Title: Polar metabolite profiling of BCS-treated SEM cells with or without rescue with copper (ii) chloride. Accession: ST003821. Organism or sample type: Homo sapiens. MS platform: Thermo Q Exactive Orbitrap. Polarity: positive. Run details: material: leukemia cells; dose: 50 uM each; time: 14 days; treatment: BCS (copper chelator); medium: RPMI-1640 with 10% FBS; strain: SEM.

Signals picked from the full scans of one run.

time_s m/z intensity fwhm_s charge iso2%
178 455.177 1.1e5 21 - -
178 139.039 1.1e5 30 - -
178 296.087 1.0e5 18 - -
178 168.077 9.8e4 9 - -
178 537.020 9.2e4 24 - -
178 210.087 7.7e4 10 - -
179 163.039 7.8e5 10 - -
179 181.050 7.5e5 12 - -
179 145.043 2.5e5 19 - -
179 189.087 2.2e5 10 - -
179 129.102 2.2e5 94 - -
179 268.093 2.1e5 37 - -
179 159.076 1.7e5 13 - -
179 218.081 1.5e5 21 - -
179 270.115 1.3e5 57 - -
179 255.170 1.2e5 18 - -
179 372.030 9.9e4 30 - -
179 156.079 9.2e4 6 - -
179 209.092 8.2e4 38 - -
179 161.071 6.7e4 7 - -
181 200.055 8.1e5 18 - -
181 203.175 4.9e5 36 - -
181 128.143 3.5e5 108 - -
181 180.066 1.6e5 28 - -
181 174.205 1.4e5 64 - -
181 252.105 1.2e5 52 - -
181 457.303 1.2e5 21 - -
181 428.383 1.2e5 16 - -
181 286.097 9.5e4 55 - -
182 444.378 4.9e5 85 - -
182 143.082 2.5e5 16 - -
182 537.166 8.1e4 42 - -
184 235.060 4.1e5 15 - -
184 90.091 2.0e5 91 - -
184 273.108 1.9e5 18 - -
184 347.079 1.6e5 42 - -
184 107.070 1.2e5 16 - -
184 154.097 1.0e5 22 - -
184 125.096 9.4e4 50 - -
184 561.969 8.6e4 12 - -
